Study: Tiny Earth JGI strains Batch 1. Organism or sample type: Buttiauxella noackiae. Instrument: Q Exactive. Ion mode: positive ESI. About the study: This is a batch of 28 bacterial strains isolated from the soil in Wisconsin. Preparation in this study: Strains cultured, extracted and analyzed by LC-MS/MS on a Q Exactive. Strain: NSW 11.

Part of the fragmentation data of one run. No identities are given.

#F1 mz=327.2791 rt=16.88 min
(93.0393,1000) (91.0569,780) (57.0720,640) (237.1391,607) (89.0623,576) (95.0186,571) (321.2346,539) (185.0340,479) (86.0626,438) (71.0879,428) (169.0387,392) (109.0344,390) (95.0882,376) (133.0891,355) (77.0077,335) (167.0230,334) (81.0723,311) (229.0067,296) (83.0880,292) (109.1040,289) (85.1037,285) (58.0673,281)

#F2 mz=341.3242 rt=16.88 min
(91.0569,1000) (332.3384,759) (93.0393,652) (89.0623,460) (237.1390,388) (58.0672,381) (95.0185,366) (57.0720,364) (86.0625,328) (185.0340,318) (133.0891,299) (321.2345,285) (109.0344,274) (240.2740,268) (169.0386,264) (71.0878,250) (229.0066,249) (167.0229,240) (95.0882,203) (77.0077,202) (103.0893,186) (268.3058,176)

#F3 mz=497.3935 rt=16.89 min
(357.1552,1000) (89.0624,949) (133.0892,581) (229.0068,580) (185.0341,391) (171.0181,356) (57.0720,349) (169.0387,325) (91.0600,310) (73.0492,309) (167.0231,298) (489.4266,291) (71.0879,257) (214.9909,243) (105.0727,230) (69.0471,230) (405.3308,218) (487.3719,208) (358.1584,198) (359.0365,193) (177.1165,187) (151.0277,184)

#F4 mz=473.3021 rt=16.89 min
(89.0624,1000) (229.0068,652) (357.1552,635) (133.0892,604) (57.0720,367) (185.0341,341) (171.0181,316) (214.9909,285) (71.0879,281) (73.0492,279) (169.0388,273) (91.0600,269) (69.0471,227) (167.0231,223) (433.3083,219) (105.0727,218) (359.0367,205) (443.3445,201) (405.3307,198) (213.0116,195) (177.1165,191) (167.0594,173)

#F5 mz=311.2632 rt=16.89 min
(93.0393,1000) (89.0623,891) (91.0569,872) (57.0720,772) (71.0879,572) (237.1391,500) (256.2692,464) (133.0891,450) (95.0186,429) (95.0882,386) (185.0340,344) (85.1037,334) (109.0344,334) (83.0880,325) (69.0722,312) (81.0723,309) (58.0672,307) (169.0387,306) (77.0077,290) (97.1039,281) (109.1040,275) (86.0626,269)

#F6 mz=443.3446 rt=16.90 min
(89.0624,1000) (256.2695,806) (357.1553,685) (229.0069,660) (133.0892,616) (57.0720,379) (73.0492,366) (91.0601,351) (171.0181,318) (71.0879,313) (359.0365,294) (185.0341,279) (69.0471,269) (443.3446,265) (167.0594,265) (214.9910,253) (433.3080,245) (169.0388,235) (209.0530,212) (167.0231,207) (213.0116,202) (85.1038,202)

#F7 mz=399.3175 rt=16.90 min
(93.0393,1000) (89.0623,764) (91.0569,663) (256.2693,573) (360.3704,552) (357.1550,452) (229.0067,445) (133.0892,421) (57.0720,358) (73.0492,340) (91.0600,301) (71.0879,261) (58.0673,249) (209.0530,246) (109.0345,243) (167.0594,234) (359.0364,208) (268.3061,201) (69.0471,174) (85.1037,173) (149.0484,165) (75.0285,156)

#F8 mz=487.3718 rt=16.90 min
(357.1550,1000) (256.2692,780) (89.0623,563) (229.0066,445) (133.0891,354) (73.0492,295) (91.0600,284) (185.0340,240) (359.0363,227) (57.0720,218) (358.1582,204) (214.9907,190) (169.0386,185) (69.0470,176) (171.0179,175) (70.0674,167) (167.0593,165) (167.0229,164) (71.0879,157) (257.2726,149) (105.0726,146) (443.3442,145)

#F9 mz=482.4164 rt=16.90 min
(256.2694,1000) (89.0623,552) (357.1551,538) (229.0068,537) (91.0600,407) (73.0492,403) (133.0892,343) (185.0340,296) (359.0365,284) (169.0388,250) (214.9909,237) (167.0594,229) (171.0181,223) (167.0231,219) (57.0720,215) (69.0471,176) (213.0115,167) (257.2728,158) (433.3082,157) (71.0879,152) (237.1392,151) (405.3307,146)

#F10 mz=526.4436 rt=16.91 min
(256.2695,1000) (357.1553,530) (89.0624,398) (185.0341,291) (133.0892,262) (169.0389,222) (167.0231,209) (171.0181,199) (69.0471,198) (57.0720,177) (257.2730,167) (489.4269,143) (405.3309,140) (373.1949,140) (105.0728,134) (153.0435,131) (151.0278,128) (73.0492,121) (355.0780,117) (229.0069,114) (91.0601,111) (299.0689,106)

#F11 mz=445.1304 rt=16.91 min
(256.2695,1000) (91.0601,936) (73.0492,896) (359.0367,896) (357.1552,731) (167.0595,571) (229.0069,424) (89.0624,355) (149.0485,355) (360.0370,275) (133.0892,262) (57.0720,232) (225.0482,229) (433.3083,214) (69.0471,200) (237.0849,196) (185.0341,192) (171.0181,184) (214.9909,181) (257.2729,166) (169.0388,162) (361.0341,161)

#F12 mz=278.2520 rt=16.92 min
(256.2691,1000) (257.2726,181) (88.0782,117) (57.0720,105) (102.0941,67) (71.0878,55) (93.0392,52) (237.1390,44) (73.0491,41) (95.0882,40) (237.0846,38) (83.0880,38) (69.0722,36) (109.1040,32) (85.1037,31) (97.1038,31) (91.0600,31) (74.0624,31) (81.0723,30) (149.0483,30) (167.0592,30) (223.0687,28)

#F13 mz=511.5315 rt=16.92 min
(91.0601,1000) (73.0492,895) (359.0366,661) (256.2694,539) (167.0594,449) (357.1551,418) (149.0485,304) (89.0624,238) (225.0482,223) (185.0341,213) (169.0387,174) (171.0181,171) (133.0892,162) (69.0471,143) (167.0230,143) (489.4267,143) (360.0370,120) (57.0720,114) (237.0848,105) (405.3307,105) (223.0689,101) (237.1391,95)

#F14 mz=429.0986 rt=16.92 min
(91.0600,1000) (73.0492,970) (359.0365,904) (167.0594,551) (357.1551,456) (229.0067,350) (149.0484,344) (360.0368,284) (89.0623,211) (225.0481,203) (256.2693,194) (361.0336,177) (237.0847,168) (69.0471,166) (133.0892,152) (429.0984,147) (214.9909,137) (185.0340,137) (57.0720,134) (209.0529,130) (213.0115,120) (169.0387,115)

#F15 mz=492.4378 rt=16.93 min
(91.0600,1000) (73.0492,987) (359.0365,536) (357.1551,455) (167.0594,436) (149.0484,306) (229.0068,286) (89.0623,201) (225.0482,198) (185.0341,159) (360.0370,155) (169.0388,141) (133.0892,135) (214.9908,134) (69.0471,134) (171.0180,123) (167.0231,118) (256.2693,112) (358.1584,93) (213.0116,92) (237.0848,91) (57.0720,91)

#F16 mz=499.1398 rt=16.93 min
(91.0600,1000) (73.0492,881) (359.0365,601) (167.0594,431) (357.1551,379) (229.0068,350) (149.0484,310) (89.0623,241) (185.0341,230) (360.0369,225) (225.0482,224) (169.0387,191) (171.0180,187) (133.0892,173) (167.0230,168) (69.0471,162) (489.4265,161) (214.9909,153) (361.0338,152) (256.2694,136) (237.0847,126) (57.0720,113)

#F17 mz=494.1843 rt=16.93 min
(91.0600,1000) (73.0492,933) (359.0366,667) (357.1551,586) (167.0594,434) (229.0068,351) (149.0484,333) (89.0623,257) (360.0369,236) (185.0341,222) (225.0481,204) (169.0388,181) (69.0471,181) (133.0892,179) (171.0180,165) (214.9909,160) (361.0339,150) (167.0231,136) (489.4264,134) (57.0720,121) (358.1585,114) (213.0115,111)

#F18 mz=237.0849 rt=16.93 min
(57.0720,1000) (95.0882,733) (93.0393,727) (237.0847,667) (71.0879,660) (83.0880,606) (81.0723,559) (69.0722,547) (97.1039,541) (109.1040,533) (85.1037,455) (95.0186,424) (109.0344,409) (123.1199,366) (73.0491,356) (111.1197,296) (69.0470,282) (77.0077,278) (91.0600,265) (223.0688,251) (91.0568,250) (167.0593,224)

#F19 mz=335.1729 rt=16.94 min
(93.0393,1000) (91.0569,797) (332.3385,578) (237.1390,528) (185.0339,448) (321.2345,414) (169.0386,384) (57.0720,370) (95.0185,352) (109.0344,329) (229.0066,328) (167.0229,304) (73.0491,283) (58.0672,275) (71.0879,273) (91.0600,245) (95.0882,232) (153.0433,209) (240.2740,203) (81.0723,194) (151.0277,194) (69.0722,188)

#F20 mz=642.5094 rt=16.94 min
(357.1552,1000) (625.4823,882) (89.0624,549) (373.1949,535) (626.4848,388) (133.0892,363) (69.0471,298) (283.2697,260) (57.0720,255) (185.0341,229) (358.1587,200) (105.0728,177) (607.4695,173) (91.0569,169) (169.0388,168) (87.0467,164) (627.4836,157) (405.3306,153) (167.0231,136) (91.0601,128) (73.0492,124) (71.0879,120)

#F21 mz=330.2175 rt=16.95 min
(93.0393,1000) (237.1391,779) (91.0569,731) (321.2347,694) (185.0341,595) (57.0720,586) (169.0387,510) (167.0230,419) (95.0882,418) (95.0186,401) (71.0879,395) (229.0067,386) (81.0723,371) (109.0344,363) (69.0722,331) (83.0881,321) (153.0433,307) (109.1041,297) (151.0277,287) (97.1039,268) (58.0673,260) (85.1037,252)

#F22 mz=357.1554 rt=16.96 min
(93.0393,1000) (91.0570,827) (332.3386,562) (357.1551,478) (237.1391,386) (229.0067,373) (57.0720,339) (185.0341,325) (95.0186,318) (109.0345,313) (321.2346,312) (169.0387,305) (58.0673,291) (345.3260,260) (167.0230,250) (89.0624,229) (71.0879,226) (69.0471,204) (209.0529,198) (95.0882,192) (75.0285,185) (81.0724,183)

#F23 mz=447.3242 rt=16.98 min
(229.0067,1000) (357.1551,807) (89.0623,554) (133.0892,444) (433.3081,442) (214.9908,411) (185.0340,404) (171.0180,392) (69.0471,354) (169.0387,335) (213.0115,320) (283.2695,289) (73.0492,285) (237.1391,256) (209.0529,254) (405.3304,252) (57.0720,252) (91.0600,251) (167.0230,236) (359.0365,219) (167.0593,216) (197.0161,198)

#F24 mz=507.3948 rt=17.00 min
(357.1551,1000) (324.3333,792) (89.0623,667) (185.0341,559) (133.0892,512) (169.0388,447) (69.0471,403) (167.0231,398) (489.4265,396) (171.0181,388) (283.2697,379) (373.1946,258) (237.1392,251) (57.0720,248) (405.3305,239) (153.0434,236) (151.0277,235) (229.0068,195) (355.0779,191) (325.3368,187) (358.1583,179) (153.0070,174)

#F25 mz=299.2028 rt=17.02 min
(93.0393,1000) (237.1390,841) (91.0569,641) (57.0720,587) (185.0340,476) (169.0387,384) (95.0882,371) (71.0879,370) (109.0344,337) (256.2693,323) (83.0880,320) (69.0722,309) (167.0230,292) (81.0723,290) (109.1040,280) (229.0067,272) (95.0186,262) (89.0623,260) (97.1039,258) (85.1037,252) (153.0433,237) (133.0891,233)

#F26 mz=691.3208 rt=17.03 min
(357.1552,1000) (625.4822,805) (89.0624,698) (373.1948,479) (133.0892,422) (283.2697,385) (626.4851,359) (185.0341,298) (69.0471,288) (169.0388,256) (57.0720,227) (358.1585,200) (691.3200,188) (87.0466,180) (91.0569,176) (167.0231,174) (71.0879,158) (153.0435,153) (607.4691,151) (374.1976,132) (647.4645,127) (105.0727,126)

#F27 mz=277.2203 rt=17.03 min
(93.0393,1000) (237.1391,875) (57.0720,784) (91.0569,598) (95.0882,556) (71.0879,543) (83.0881,507) (97.1039,462) (81.0724,447) (109.1041,411) (185.0341,407) (69.0722,404) (104.9951,381) (85.1037,371) (109.0345,359) (256.2693,358) (167.0230,351) (169.0388,332) (89.0623,327) (69.0471,282) (260.1704,273) (240.2741,251)

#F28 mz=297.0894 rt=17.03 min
(93.0393,1000) (237.1391,730) (57.0720,612) (91.0569,489) (71.0879,424) (95.0882,394) (185.0340,372) (83.0880,350) (69.0722,334) (169.0387,330) (81.0723,317) (109.0344,299) (109.1040,298) (97.1039,298) (89.0623,287) (85.1037,271) (167.0230,265) (133.0891,220) (229.0067,217) (95.0186,200) (153.0433,189) (282.2853,186)

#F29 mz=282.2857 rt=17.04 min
(93.0393,1000) (57.0720,930) (237.1391,881) (71.0879,686) (95.0882,644) (83.0880,592) (97.1039,533) (81.0724,508) (69.0722,500) (109.1041,467) (91.0569,434) (185.0340,423) (282.2855,420) (85.1037,412) (89.0623,380) (109.0344,372) (167.0230,369) (169.0387,349) (260.1704,323) (123.1200,286) (229.0067,284) (151.0277,268)

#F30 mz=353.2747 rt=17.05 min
(93.0393,1000) (91.0569,933) (237.1391,692) (185.0340,669) (57.0720,610) (169.0387,579) (167.0230,521) (321.2348,464) (89.0623,445) (71.0879,402) (229.0067,362) (332.3386,362) (133.0892,358) (153.0434,348) (58.0673,336) (151.0278,326) (95.0882,292) (85.1037,273) (109.0344,262) (313.2807,250) (209.0529,241) (95.0186,224)

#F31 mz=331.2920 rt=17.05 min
(93.0393,1000) (57.0720,917) (91.0569,796) (237.1390,741) (321.2346,653) (71.0879,644) (185.0340,601) (83.0880,557) (169.0387,535) (282.2855,524) (95.0882,521) (69.0722,500) (97.1038,472) (167.0230,467) (81.0723,438) (85.1037,427) (313.2808,400) (89.0623,397) (109.1040,342) (229.0067,324) (133.0891,319) (58.0672,313)

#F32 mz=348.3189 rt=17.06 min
(93.0393,1000) (237.1390,761) (91.0569,735) (332.3384,729) (185.0340,655) (57.0720,613) (169.0387,548) (321.2346,548) (167.0229,542) (89.0623,465) (71.0879,438) (229.0066,423) (133.0891,363) (151.0276,340) (153.0433,329) (345.3259,329) (85.1037,302) (95.0882,301) (313.2810,299) (58.0672,281) (109.0344,271) (81.0723,213)

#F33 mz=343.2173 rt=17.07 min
(93.0393,1000) (332.3386,775) (237.1391,767) (91.0569,728) (185.0340,648) (169.0387,587) (57.0720,544) (321.2347,517) (167.0230,502) (89.0623,483) (229.0067,420) (133.0891,399) (71.0879,393) (153.0434,335) (151.0277,309) (109.0344,269) (95.0882,261) (58.0673,240) (85.1037,238) (209.0529,221) (240.2741,210) (95.0186,208)

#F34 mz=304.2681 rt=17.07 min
(237.1391,1000) (93.0393,901) (57.0720,676) (91.0569,576) (185.0340,571) (169.0387,536) (71.0879,516) (89.0623,465) (95.0882,458) (167.0230,390) (133.0891,368) (83.0880,349) (81.0724,320) (109.1040,318) (97.1039,317) (153.0433,317) (85.1037,309) (69.0722,302) (109.0344,284) (151.0276,281) (229.0067,264) (282.2854,245)

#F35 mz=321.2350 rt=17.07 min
(93.0393,1000) (237.1390,768) (91.0569,734) (321.2346,728) (185.0340,562) (169.0387,497) (89.0623,482) (57.0720,456) (167.0230,428) (133.0891,351) (71.0879,336) (109.0344,299) (153.0433,283) (229.0067,281) (151.0277,277) (58.0673,272) (95.0882,245) (83.0880,221) (283.2695,214) (69.0470,205) (240.2740,205) (85.1037,203)

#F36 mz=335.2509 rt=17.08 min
(93.0393,1000) (237.1390,889) (321.2346,760) (185.0339,747) (332.3384,659) (169.0387,601) (91.0569,573) (89.0623,551) (167.0229,515) (133.0891,425) (57.0720,420) (153.0433,385) (229.0067,375) (151.0276,343) (109.0344,303) (71.0879,289) (283.2694,253) (95.0186,228) (209.0528,226) (69.0470,224) (303.2234,206) (95.0882,206)

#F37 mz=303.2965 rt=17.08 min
(93.0393,1000) (91.0569,915) (237.1391,864) (185.0340,548) (57.0720,517) (89.0623,469) (169.0387,458) (71.0879,370) (58.0673,356) (167.0230,349) (133.0891,331) (95.0882,293) (109.0344,279) (153.0433,276) (240.2740,268) (85.1037,250) (229.0067,245) (83.0880,231) (151.0277,229) (69.0722,228) (81.0723,213) (109.1040,208)

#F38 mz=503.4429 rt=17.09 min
(89.0624,1000) (133.0892,645) (357.1552,625) (283.2696,402) (185.0341,322) (69.0471,301) (57.0720,288) (171.0181,265) (169.0388,250) (177.1165,217) (229.0069,212) (167.0231,205) (71.0879,200) (489.4266,173) (87.0467,165) (237.1392,150) (151.0277,142) (153.0435,137) (358.1584,127) (405.3307,127) (85.1038,126) (153.0070,119)

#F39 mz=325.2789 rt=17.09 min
(93.0393,1000) (237.1390,686) (91.0569,583) (321.2346,577) (185.0339,495) (89.0623,440) (57.0720,438) (169.0386,410) (167.0229,355) (133.0891,337) (229.0067,281) (109.0344,275) (71.0878,267) (153.0433,248) (95.0882,230) (69.0470,228) (151.0276,222) (58.0672,215) (83.0880,214) (283.2694,208) (85.1037,200) (95.0185,193)

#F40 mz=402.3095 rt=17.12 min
(357.1549,1000) (93.0393,700) (355.0777,696) (371.1094,541) (360.3703,521) (229.0067,433) (73.0491,401) (91.0599,371) (89.0623,331) (223.0687,319) (359.2482,283) (91.0568,279) (285.0160,278) (133.0891,277) (283.2695,236) (356.0782,217) (69.0470,207) (358.1582,184) (209.0528,182) (166.0901,182) (372.1098,164) (120.0838,164)

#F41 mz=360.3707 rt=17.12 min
(355.0776,1000) (73.0491,791) (91.0599,675) (93.0393,623) (91.0569,579) (223.0687,539) (357.1548,387) (285.0160,372) (332.3384,357) (356.0781,323) (69.0470,291) (89.0623,242) (360.3702,235) (58.0672,219) (357.0751,202) (229.0066,201) (133.0891,188) (299.0687,175) (109.0344,156) (57.0720,148) (167.0593,135) (283.2695,128)

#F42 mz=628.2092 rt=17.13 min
(355.0777,1000) (73.0491,978) (91.0600,855) (285.0160,686) (223.0687,538) (89.0623,512) (299.0683,470) (356.0782,359) (625.4817,349) (69.0470,328) (371.1093,322) (133.0891,306) (225.0480,286) (357.1548,246) (283.2695,239) (357.0751,220) (359.0363,210) (373.1944,182) (286.0159,170) (167.0593,167) (626.4846,165) (57.0720,137)

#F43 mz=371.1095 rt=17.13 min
(355.0775,1000) (371.1092,715) (73.0491,662) (91.0599,578) (93.0392,442) (357.1547,436) (223.0686,432) (285.0159,376) (332.3383,347) (91.0568,330) (356.0778,314) (360.3701,211) (69.0470,209) (359.0361,204) (357.0750,200) (359.2480,180) (299.0686,162) (229.0065,152) (89.0622,140) (58.0672,126) (167.0592,116) (133.0890,116)

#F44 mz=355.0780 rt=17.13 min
(355.0775,1000) (73.0491,592) (91.0599,556) (223.0686,446) (285.0159,387) (93.0392,361) (91.0568,300) (332.3383,239) (299.0685,165) (69.0470,160) (167.0592,114) (297.0890,113) (58.0672,104) (89.0622,102) (133.0890,97) (229.0065,95) (109.0344,95) (240.2739,92) (149.0483,90) (286.0158,87) (345.3258,77) (224.0682,73)

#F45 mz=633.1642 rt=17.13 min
(355.0778,1000) (73.0492,870) (91.0600,791) (285.0161,644) (223.0688,513) (299.0684,453) (89.0623,388) (356.0783,313) (371.1093,289) (225.0481,281) (69.0470,238) (133.0891,236) (625.4818,231) (357.1549,215) (357.0750,204) (359.0363,199) (283.2695,167) (167.0593,159) (286.0161,150) (373.1944,123) (300.0685,111) (149.0483,110)

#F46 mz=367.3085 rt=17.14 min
(355.0776,1000) (91.0599,569) (73.0491,551) (93.0392,484) (223.0687,437) (91.0569,426) (285.0160,371) (356.0782,325) (357.1548,275) (359.0362,207) (357.0750,206) (360.3703,204) (332.3383,201) (69.0470,188) (299.0686,159) (89.0623,158) (229.0067,156) (58.0672,143) (133.0891,142) (109.0344,138) (167.0593,123) (240.2739,116)

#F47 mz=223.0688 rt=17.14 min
(223.0686,1000) (93.0393,380) (73.0491,363) (57.0720,307) (69.0470,260) (95.0882,244) (83.0880,230) (91.0599,225) (97.1038,220) (71.0878,210) (109.0343,193) (109.1040,192) (85.1037,169) (69.0722,164) (81.0723,155) (123.1198,136) (111.1197,135) (167.0592,112) (89.0622,112) (107.0731,109) (70.0674,98) (75.0284,96)

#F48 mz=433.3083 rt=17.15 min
(355.0777,1000) (357.1549,893) (89.0623,640) (371.1094,605) (229.0067,586) (133.0891,479) (91.0600,474) (69.0470,471) (73.0491,451) (223.0687,387) (356.0782,312) (283.2694,298) (433.3080,292) (359.0363,282) (285.0160,273) (299.0683,253) (214.9908,238) (171.0180,217) (209.0529,216) (185.0340,214) (167.0592,213) (213.0115,207)

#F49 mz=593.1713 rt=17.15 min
(89.0623,1000) (355.0779,813) (357.1551,774) (133.0892,625) (73.0492,551) (69.0471,492) (91.0600,473) (283.2696,442) (285.0161,412) (223.0689,356) (299.0684,346) (373.1947,316) (57.0720,294) (371.1096,291) (356.0785,254) (71.0879,236) (177.1164,213) (359.0363,177) (357.0753,167) (87.0466,160) (225.0481,155) (85.1037,151)

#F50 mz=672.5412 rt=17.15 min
(89.0623,1000) (357.1550,833) (625.4819,682) (133.0892,561) (91.0600,502) (355.0778,489) (69.0471,469) (73.0492,435) (283.2695,432) (373.1946,377) (57.0720,321) (285.0161,304) (299.0685,286) (626.4846,281) (185.0340,266) (223.0688,228) (71.0879,225) (169.0387,220) (225.0482,178) (87.0466,178) (177.1164,162) (358.1584,158)

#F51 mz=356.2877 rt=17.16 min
(93.0393,1000) (91.0569,748) (332.3385,659) (89.0623,427) (229.0067,399) (133.0891,329) (58.0673,273) (109.0344,271) (345.3260,269) (69.0470,252) (57.0720,234) (185.0617,222) (209.0528,221) (71.0879,191) (240.2741,173) (75.0284,169) (73.0491,168) (283.2696,166) (95.0186,162) (273.1523,160) (177.1164,154) (333.3420,146)

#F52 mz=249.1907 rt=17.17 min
(161.0998,1000) (249.1905,459) (177.0952,249) (93.0393,166) (176.1238,122) (162.1031,113) (57.0720,112) (185.0616,88) (91.0568,81) (95.0882,80) (71.0878,77) (69.0470,75) (109.0344,75) (89.0623,72) (83.0880,68) (109.1040,62) (133.0891,61) (150.0710,54) (81.0723,54) (97.1039,53) (85.1037,51) (70.0674,47)

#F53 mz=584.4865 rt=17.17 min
(89.0624,1000) (357.1551,884) (133.0892,549) (69.0471,490) (283.2697,458) (57.0720,329) (355.0780,301) (373.1947,258) (71.0879,244) (73.0492,197) (91.0601,181) (299.0686,180) (87.0466,175) (177.1164,175) (545.4149,168) (358.1583,160) (85.1037,155) (405.3307,152) (229.0069,126) (169.0387,117) (185.0340,114) (223.0689,108)

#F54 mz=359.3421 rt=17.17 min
(93.0393,1000) (89.0623,738) (332.3386,685) (357.1550,613) (229.0067,491) (133.0891,486) (91.0569,482) (57.0720,317) (345.3260,307) (209.0529,303) (109.0344,301) (69.0470,284) (71.0879,253) (185.0617,210) (355.0777,210) (273.1523,209) (283.2695,206) (333.3418,196) (237.1390,178) (58.0673,175) (177.1163,175) (95.0186,174)

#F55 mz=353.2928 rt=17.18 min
(93.0392,1000) (91.0568,629) (89.0623,597) (332.3383,592) (133.0891,373) (229.0065,347) (345.3257,329) (57.0720,284) (109.0343,277) (58.0672,248) (185.0616,235) (71.0878,224) (209.0528,220) (69.0470,215) (273.1521,175) (75.0284,173) (240.2738,172) (283.2693,163) (237.1389,162) (85.1037,159) (95.0185,157) (333.3418,146)

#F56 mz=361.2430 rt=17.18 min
(93.0393,1000) (91.0569,772) (89.0623,772) (357.1550,618) (332.3385,505) (229.0067,495) (133.0891,433) (57.0720,320) (69.0470,304) (109.0344,297) (58.0673,297) (345.3260,290) (209.0528,271) (71.0879,268) (283.2695,254) (85.1037,193) (240.2740,185) (237.1390,170) (213.0114,165) (177.1163,156) (75.0285,154) (333.3420,148)

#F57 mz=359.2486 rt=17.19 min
(91.0569,1000) (93.0393,990) (357.1548,904) (332.3384,890) (89.0623,748) (229.0066,443) (133.0891,403) (58.0672,363) (57.0720,337) (69.0470,295) (240.2739,283) (109.0344,269) (345.3258,262) (71.0878,252) (283.2694,240) (359.2481,236) (333.3417,226) (209.0527,220) (75.0284,182) (85.1037,178) (237.1390,150) (95.0185,144)

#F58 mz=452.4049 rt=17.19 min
(89.0623,1000) (229.0067,956) (357.1550,667) (133.0892,521) (69.0471,511) (185.0341,425) (283.2695,401) (214.9908,389) (171.0181,376) (169.0387,373) (57.0720,365) (433.3080,361) (213.0115,305) (71.0879,278) (167.0230,277) (237.1392,252) (209.0529,212) (355.0778,205) (197.0163,204) (151.0276,193) (177.1164,193) (85.1037,192)

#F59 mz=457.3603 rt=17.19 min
(357.1550,1000) (229.0067,825) (89.0623,644) (283.2695,436) (185.0340,399) (69.0470,396) (133.0891,364) (214.9908,350) (169.0387,334) (171.0180,313) (433.3082,270) (57.0720,251) (167.0230,250) (213.0115,246) (237.1391,231) (413.3329,229) (405.3304,207) (457.3606,203) (358.1582,190) (355.0777,189) (71.0879,187) (151.0277,169)

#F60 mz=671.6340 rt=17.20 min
(357.1551,1000) (625.4821,729) (89.0624,511) (283.2696,478) (69.0471,437) (373.1947,385) (626.4852,349) (133.0892,327) (355.0779,247) (185.0340,230) (657.6178,210) (169.0387,205) (57.0720,189) (358.1584,174) (259.1753,163) (91.0601,152) (627.4847,145) (87.0467,143) (299.0687,139) (405.3306,138) (73.0492,136) (167.0231,131)

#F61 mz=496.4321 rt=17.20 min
(229.0067,1000) (357.1549,960) (89.0623,716) (69.0471,653) (185.0340,632) (283.2695,599) (171.0180,503) (133.0892,500) (169.0387,495) (214.9908,482) (167.0230,432) (213.0115,368) (489.4265,346) (57.0720,299) (355.0778,294) (151.0277,292) (433.3080,261) (405.3305,254) (153.0434,250) (237.1391,238) (299.0686,237) (197.0162,226)

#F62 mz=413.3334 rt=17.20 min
(93.0393,1000) (357.1550,959) (229.0067,731) (89.0623,467) (209.0529,365) (283.2695,351) (360.3705,337) (69.0470,330) (91.0569,325) (133.0892,317) (214.9908,296) (359.2483,260) (171.0180,246) (213.0115,231) (57.0720,216) (109.0344,212) (355.0777,208) (185.0340,203) (237.1391,198) (345.3259,191) (73.0492,179) (167.0230,169)

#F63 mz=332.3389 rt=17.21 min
(93.0393,1000) (332.3387,785) (91.0569,419) (229.0067,394) (109.0344,277) (57.0720,277) (69.0471,263) (89.0623,252) (283.2696,230) (209.0529,228) (133.0892,197) (58.0673,169) (71.0879,168) (237.1390,162) (95.0882,154) (75.0285,144) (281.1118,134) (284.3375,132) (240.2741,127) (213.0116,126) (95.0186,123) (83.0880,121)
